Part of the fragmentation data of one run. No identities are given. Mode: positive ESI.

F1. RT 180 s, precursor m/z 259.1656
242.139;7.4
227.176;11.3
214.144;9.1
209.165;24.6
128.071;7.8
117.139;8.0
114.092;60.2
111.044;9.9
100.112;100.0
86.097;10.9

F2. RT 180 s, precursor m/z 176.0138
176.014;15.3
166.029;2.3
158.003;23.3
148.019;4.9
130.008;2.3
125.003;100.0
106.992;39.9
97.008;26.2
78.997;5.2

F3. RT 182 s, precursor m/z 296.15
296.147;100.0
250.144;27.1
238.108;11.1
208.133;11.1
192.102;10.0
191.107;9.5
165.091;18.9
149.096;18.2
120.081;9.0
86.097;5.8

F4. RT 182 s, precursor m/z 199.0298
176.014;29.0
158.003;44.7
148.019;2.3
125.003;100.0
106.992;40.3
97.008;18.1
78.997;3.5

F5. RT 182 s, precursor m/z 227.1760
227.176;44.7
209.165;32.2
100.112;100.0
83.086;3.9

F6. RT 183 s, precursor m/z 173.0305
173.030;2.4
150.014;100.0
132.004;19.7
122.019;64.9
99.003;10.8
97.008;2.9
88.076;5.0

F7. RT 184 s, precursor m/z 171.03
148.019;100.0
130.008;56.9
120.024;45.5
111.044;2.3
102.013;3.2
97.008;77.6
78.997;9.2

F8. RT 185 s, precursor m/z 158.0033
158.003;2.1
125.002;100.0
106.992;51.2
97.008;44.2
78.997;10.7

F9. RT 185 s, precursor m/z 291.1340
291.134;61.4
273.160;2.9
273.123;10.8
259.108;63.5
245.132;5.1
231.113;100.0
216.090;4.0
120.081;3.9
86.097;6.5
75.044;4.0

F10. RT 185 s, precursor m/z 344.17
326.160;63.2
280.154;28.7
262.144;20.9
202.122;22.4
129.103;34.0
120.081;25.0
116.071;27.9
86.097;100.0
84.081;43.1
84.045;22.4

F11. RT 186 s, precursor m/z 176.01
176.014;14.9
166.029;2.1
158.003;23.1
148.019;4.8
130.008;2.4
125.003;100.0
106.992;38.9
97.008;25.3
78.997;4.8

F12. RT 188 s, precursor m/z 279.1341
279.134;17.0
261.124;4.5
248.092;2.1
247.109;2.8
147.092;100.0
120.081;3.0
86.097;2.5

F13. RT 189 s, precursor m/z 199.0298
176.014;28.5
158.003;44.7
148.019;2.5
125.003;100.0
106.992;41.9
97.008;18.0
78.997;4.0

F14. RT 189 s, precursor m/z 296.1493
296.149;100.0
250.144;30.4
238.108;12.3
208.134;12.1
192.102;10.9
191.107;10.7
178.086;6.1
165.091;19.4
149.096;31.4
121.101;12.8

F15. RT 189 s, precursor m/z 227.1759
227.176;47.8
209.165;34.7
100.112;100.0
86.097;2.5
83.086;4.0

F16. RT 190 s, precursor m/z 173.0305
173.030;2.2
150.014;100.0
132.004;18.8
122.019;65.1
99.003;11.3
97.008;3.1

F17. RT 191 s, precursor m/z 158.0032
158.003;2.1
125.002;100.0
106.992;52.5
97.008;46.2
78.997;11.6

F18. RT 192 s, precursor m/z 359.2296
341.220;46.5
200.140;30.9
196.145;27.4
183.113;57.5
182.129;69.9
132.102;72.5
118.086;27.4
114.091;37.4
100.112;29.8
86.097;100.0

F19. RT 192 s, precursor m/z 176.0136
176.014;15.1
166.029;2.3
158.003;23.3
148.019;5.0
130.008;2.2
125.003;100.0
106.992;39.7
97.008;26.2
78.997;5.1

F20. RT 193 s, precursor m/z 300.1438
300.140;17.5
282.133;16.9
264.123;9.9
254.139;18.7
236.128;100.0
218.118;20.5
208.134;11.1
201.091;7.4
190.123;15.6
173.096;9.7

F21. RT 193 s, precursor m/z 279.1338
279.134;51.8
261.123;14.2
247.108;100.0
247.071;29.0
233.165;20.9
203.118;46.0
192.102;10.2
147.092;50.3
146.097;20.0
120.081;11.7

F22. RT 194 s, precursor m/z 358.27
358.271;100.0
340.260;5.7
227.176;6.2
209.165;11.1
197.023;7.9
114.091;34.8
103.039;8.5
100.112;25.6
89.060;5.6
86.097;11.0

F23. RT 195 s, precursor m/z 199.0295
176.014;28.2
158.003;44.1
148.019;2.4
125.003;100.0
106.992;41.6
97.008;19.0
78.997;4.2

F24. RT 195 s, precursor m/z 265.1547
265.156;49.7
247.144;7.1
247.107;4.6
223.965;5.5
219.151;4.6
206.118;5.3
166.087;100.0
129.102;5.9
120.081;78.3
86.097;10.8

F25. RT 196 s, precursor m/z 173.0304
173.030;2.4
150.014;100.0
132.004;20.0
122.019;63.7
99.003;11.2
97.008;2.8

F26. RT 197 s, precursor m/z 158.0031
158.003;2.1
125.002;100.0
106.992;52.4
97.008;45.7
78.997;11.1

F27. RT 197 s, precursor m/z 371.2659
371.266;20.9
354.239;34.8
337.212;30.7
244.202;17.1
227.176;23.0
210.149;100.0
209.165;10.6
182.154;26.0
128.071;18.1
100.112;14.7

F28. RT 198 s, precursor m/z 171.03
148.019;100.0
130.008;57.0
120.024;45.0
102.013;3.2
97.008;78.1
78.997;8.9

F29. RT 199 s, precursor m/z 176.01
176.013;15.4
166.029;2.4
158.003;23.6
148.019;5.2
130.008;2.4
125.003;100.0
106.992;38.9
97.008;25.8
78.997;5.0

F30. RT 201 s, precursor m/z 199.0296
176.014;28.8
158.003;44.7
148.019;2.6
125.003;100.0
106.992;41.2
97.008;18.8
78.997;4.0

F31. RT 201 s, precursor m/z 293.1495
293.150;100.0
276.123;14.5
275.174;8.3
275.139;59.3
261.124;11.7
258.113;8.7
247.144;8.2
233.130;8.9
229.136;10.5
86.097;9.6

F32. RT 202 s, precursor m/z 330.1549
330.156;7.6
164.056;100.0
146.045;30.0
121.101;44.8
118.050;12.8
111.081;9.3
100.039;49.5
93.070;59.6
82.029;4.8
75.044;11.6

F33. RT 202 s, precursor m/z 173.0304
173.030;2.3
150.014;100.0
132.004;20.1
122.019;64.3
99.003;11.2
97.008;3.0

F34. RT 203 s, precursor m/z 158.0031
158.003;2.1
125.002;100.0
106.992;51.6
97.008;45.3
78.997;11.1

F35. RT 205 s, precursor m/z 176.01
176.014;15.1
166.029;2.3
158.003;23.0
148.019;5.1
130.008;2.3
125.003;100.0
106.992;39.4
97.008;25.6
78.997;5.2

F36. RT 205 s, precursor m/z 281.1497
281.149;100.0
264.123;6.1
263.140;47.9
249.124;28.6
231.113;78.7
203.121;8.5
179.082;27.1
124.076;6.3
120.081;6.2
86.097;9.6

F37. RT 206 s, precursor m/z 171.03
148.019;100.0
130.008;56.3
120.024;45.1
102.013;3.0
97.008;77.3
78.997;9.4

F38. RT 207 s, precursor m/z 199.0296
176.014;28.9
158.003;44.7
148.019;2.8
125.003;100.0
106.992;41.5
97.008;18.7
78.997;3.9

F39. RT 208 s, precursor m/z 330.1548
213.160;13.5
185.165;39.6
164.056;100.0
146.045;27.6
121.101;41.9
118.050;12.4
100.039;46.1
93.070;59.5
86.097;49.9
75.044;10.9

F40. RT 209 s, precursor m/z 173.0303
173.030;2.2
150.014;100.0
132.004;19.8
122.019;64.7
99.003;11.0
97.008;2.6

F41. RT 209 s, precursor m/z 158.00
158.003;2.2
125.002;100.0
106.992;51.4
97.008;45.8
78.997;11.8

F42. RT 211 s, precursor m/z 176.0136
176.013;15.7
166.029;2.7
158.003;23.3
148.019;5.2
130.008;2.3
125.003;100.0
106.992;39.2
97.008;25.4
78.997;5.0

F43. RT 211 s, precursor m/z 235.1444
235.145;44.7
217.134;11.9
203.118;100.0
188.095;3.1
175.124;4.4
146.084;3.1

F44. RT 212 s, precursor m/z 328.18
296.149;53.6
264.123;2.5
238.108;7.0
229.155;3.3
224.092;100.0
206.082;4.9
178.087;44.7
164.071;6.0
132.081;3.1
94.065;8.5

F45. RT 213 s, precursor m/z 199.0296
176.014;28.1
158.003;44.6
148.019;2.6
125.003;100.0
106.992;41.4
97.008;18.6
78.997;4.0

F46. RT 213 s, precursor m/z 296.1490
296.150;21.3
224.092;100.0
206.082;6.4
196.097;2.1
178.087;66.3
164.071;10.4
132.081;5.2
121.065;3.8
120.081;2.9
94.065;16.9

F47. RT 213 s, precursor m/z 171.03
148.019;100.0
130.008;56.7
120.024;45.6
102.013;2.9
97.008;77.6
78.997;8.7

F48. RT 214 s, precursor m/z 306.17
306.170;100.0
288.160;16.3
274.145;17.3
261.137;6.9
260.165;4.2
256.133;10.2
228.138;7.0
96.081;12.0
91.054;5.2
86.097;4.4

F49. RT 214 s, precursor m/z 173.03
173.030;2.5
150.014;100.0
132.004;19.7
122.019;62.6
99.003;11.4
97.008;3.0

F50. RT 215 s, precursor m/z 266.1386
266.140;100.0
248.128;43.0
230.118;15.9
220.134;28.1
214.973;26.8
202.123;49.3
196.962;26.9
167.094;17.1
152.071;27.8
80.050;18.9

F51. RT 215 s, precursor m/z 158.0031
158.003;2.2
125.002;100.0
106.992;50.9
97.008;45.5
78.997;10.5

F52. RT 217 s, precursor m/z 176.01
176.014;15.0
166.029;2.6
158.003;22.8
148.019;5.3
130.008;2.4
125.003;100.0
106.992;39.5
97.008;25.8
78.997;5.0

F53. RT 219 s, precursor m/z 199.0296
176.013;29.2
158.003;45.0
148.019;2.7
125.003;100.0
106.992;41.7
97.008;18.6
78.997;4.1

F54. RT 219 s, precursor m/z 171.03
148.019;100.0
130.008;56.2
120.024;44.4
102.013;3.1
97.008;74.6
78.997;8.7

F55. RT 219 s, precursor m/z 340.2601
340.260;84.2
322.249;100.0
227.176;21.5
226.192;6.2
209.165;51.4
114.091;21.6
113.107;10.2
96.081;20.8

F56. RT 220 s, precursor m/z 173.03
173.030;2.4
150.014;100.0
132.004;19.3
122.019;64.8
99.003;10.8
97.008;2.8

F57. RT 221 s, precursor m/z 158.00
158.003;2.2
125.002;100.0
106.992;52.1
97.008;46.0
78.997;11.4

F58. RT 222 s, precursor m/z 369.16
351.148;54.7
351.104;60.0
333.135;67.2
315.123;46.2
305.139;44.3
305.103;58.1
173.096;42.2
120.081;81.8
86.097;100.0
84.081;50.8

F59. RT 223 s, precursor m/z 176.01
176.013;14.7
166.029;2.9
158.003;22.7
148.019;5.4
130.008;2.4
125.003;100.0
106.992;39.2
97.008;25.5
78.997;5.0

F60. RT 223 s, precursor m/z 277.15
259.147;3.8
259.106;4.7
245.129;100.0
230.957;4.6
227.118;5.5
217.134;2.6
212.947;2.8
202.108;3.3
200.107;3.7
161.096;2.5

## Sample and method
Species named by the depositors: Pseudonitzschia
Instrument: Q-Exactive
Extract: unfiltered
Setting: coastal seawater site
Material: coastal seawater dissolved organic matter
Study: Pseudonitzschia Metabolomes
Accession: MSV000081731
